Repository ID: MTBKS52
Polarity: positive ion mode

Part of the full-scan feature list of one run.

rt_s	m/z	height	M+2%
1046	158.965	1.8e1	-
1046	444.341	1.3e1	-
1047	537.496	4.3e1	-
1047	734.693	3.8e1	-
1047	546.498	3.5e1	-
1047	217.108	3.2e1	-
1047	665.677	2.9e1	-
1047	487.351	2.1e1	-
1047	493.434	2.0e1	-
1047	757.705	1.6e1	-
1047	534.501	3.5e1	-
1047	399.310	2.8e1	-
1047	732.723	2.8e1	-
1047	821.553	2.1e1	-
1047	250.184	1.4e1	-
1048	661.627	5.0e1	-
1048	549.506	4.5e1	-
1048	684.196	3.1e1	-
1048	612.536	3.0e1	-
1048	526.417	2.3e1	-
1048	619.427	2.2e1	-
1048	726.658	2.1e1	-
1048	407.331	1.2e1	-
1048	538.520	5.8e1	-
1048	682.641	4.4e1	-
1048	611.627	4.1e1	-
1048	752.698	2.2e1	-
1048	476.416	1.6e1	-
1048	261.125	1.4e1	-
1049	645.604	4.9e1	-
1049	677.666	3.0e1	-
1049	685.204	2.9e1	-
1049	710.515	1.8e1	-
1049	817.647	1.4e1	-
1049	603.555	5.9e1	-
1049	533.471	3.0e1	-
1049	532.469	2.9e1	-
1049	557.473	2.7e1	-
1050	865.491	5.6e1	-
1050	548.509	5.2e1	-
1050	615.531	5.1e1	-
1050	656.590	4.4e1	-
1050	641.562	4.1e1	-
1050	570.473	3.6e1	-
1050	671.613	3.4e1	-
1050	821.583	3.3e1	-
1050	767.485	2.8e1	-
1050	511.495	2.4e1	-
1050	454.366	1.6e1	-
1050	579.563	5.8e1	-
1050	692.682	5.7e1	-
1050	588.540	5.6e1	-
1050	637.617	4.6e1	-
1050	663.646	4.2e1	-
1050	508.475	3.6e1	-
1050	743.692	1.7e1	-
1051	573.503	4.4e1	-
1051	394.342	1.9e1	-
1051	366.324	1.7e1	-
1051	628.564	5.9e1	-
1051	623.622	5.6e1	-
1051	698.626	3.5e1	-
1051	273.167	2.1e1	-
1052	675.636	4.6e1	-
1052	587.530	4.0e1	-
1052	217.103	3.9e1	-
1052	547.481	3.9e1	-
1052	520.479	3.5e1	-
1052	570.589	3.2e1	-
1052	406.336	2.9e1	-
1052	742.487	1.9e1	-
1052	638.649	5.5e1	-
1052	551.525	4.8e1	-
1052	534.492	4.6e1	-
1052	709.507	2.7e1	-
1052	519.461	2.2e1	-
1052	741.656	2.2e1	-
1052	380.329	2.1e1	-
1052	102.092	2.0e1	-
1052	649.471	1.8e1	-
1052	331.218	1.2e1	-
1053	601.526	5.7e1	-
1053	589.542	5.0e1	-
1053	522.497	3.9e1	-
1053	561.495	3.9e1	-
1053	525.505	2.7e1	-
1053	542.555	2.7e1	-
1053	498.495	2.5e1	-
1053	598.619	2.4e1	-
1053	593.564	5.9e1	-
1053	658.604	5.2e1	-
1053	577.528	5.1e1	-
1053	535.489	4.5e1	-
1053	559.483	3.9e1	-
1053	507.461	2.2e1	-
1054	629.559	4.9e1	-
1054	657.585	4.1e1	-
1054	710.670	3.5e1	-
1054	698.638	3.4e1	-
1054	313.235	2.8e1	-
1054	112.087	2.6e1	-
1054	429.308	2.6e1	-
1054	528.418	2.6e1	-
1054	487.361	2.5e1	-
1055	575.509	4.7e1	-
1055	357.260	4.3e1	-
1055	764.531	3.9e1	-
1055	560.508	3.7e1	-
1055	649.625	3.5e1	-
1055	512.509	3.4e1	-
1055	730.692	2.8e1	-
1055	670.619	4.7e1	-
1055	754.672	2.1e1	-
1055	751.713	1.2e1	-
1056	524.512	4.5e1	-
1056	443.326	3.6e1	-
1056	541.534	2.9e1	-
1056	556.473	2.6e1	-
1056	623.606	5.7e1	-
1056	445.312	4.0e1	-
1056	145.990	3.4e1	-
1056	129.988	3.4e1	-
1056	141.136	2.8e1	-
1056	469.917	2.4e1	-
1056	313.230	2.4e1	-
1056	415.302	2.2e1	-
1056	359.230	1.8e1	-
1057	692.671	5.9e1	-
1057	586.523	3.0e1	-
1057	707.486	2.5e1	-
1057	406.323	2.4e1	-
1057	158.966	4.9e1	-
1057	685.434	4.2e1	-
1057	685.609	3.1e1	-
1057	585.507	2.9e1	-
1057	446.301	1.1e1	-
1058	751.521	5.6e1	-
1058	643.568	4.5e1	-
1058	761.582	2.6e1	-
1058	452.400	1.8e1	-
1058	655.568	3.9e1	-
1058	569.566	2.7e1	-
1058	505.446	2.5e1	-
1059	635.617	5.7e1	-
1059	684.618	4.2e1	-
1059	545.462	3.5e1	-
1059	430.916	3.2e1	-
1059	758.734	2.7e1	-
1059	540.546	5.7e1	-
1059	628.562	5.4e1	-
1059	675.604	4.4e1	-
1059	536.507	4.4e1	-
1059	507.451	2.6e1	-
1060	567.551	5.0e1	-
1060	573.493	4.1e1	-
1060	547.487	3.7e1	-
1060	129.991	2.9e1	-
1060	782.700	1.8e1	-
1060	760.768	1.6e1	-
1060	565.543	5.7e1	-
1060	265.962	4.6e1	-
1060	688.653	4.5e1	-
1060	686.634	4.5e1	-
1060	522.489	4.3e1	-
1060	429.317	3.7e1	-
1060	583.580	3.5e1	-
1060	508.466	3.3e1	-
1060	556.562	3.1e1	-
1060	523.497	3.1e1	-
1060	385.291	3.0e1	-
1060	380.326	1.9e1	-
1060	449.376	1.1e1	-
1061	558.485	3.5e1	-
1061	597.608	3.1e1	-
1061	563.520	5.6e1	-
1061	567.560	5.1e1	-
1061	629.571	5.0e1	-
1061	573.502	4.9e1	-
1061	672.634	4.3e1	-
1061	708.486	3.3e1	-
1061	639.655	2.6e1	-
1061	135.005	1.6e1	-
1061	401.944	1.5e1	-
1062	633.605	5.9e1	-
1062	657.587	4.9e1	-
1062	510.492	4.2e1	-
1062	535.486	3.9e1	-
1062	663.467	3.9e1	-
1062	525.514	3.1e1	-
1062	503.435	2.1e1	-
1062	526.519	4.8e1	-
1062	587.519	4.7e1	-
1062	614.554	4.7e1	-
1062	692.694	4.6e1	-
1062	719.549	4.4e1	-
1062	585.488	3.4e1	-
1062	494.455	3.0e1	-
1062	521.464	2.8e1	-
1062	861.669	1.4e1	-
1062	355.274	1.0e1	-
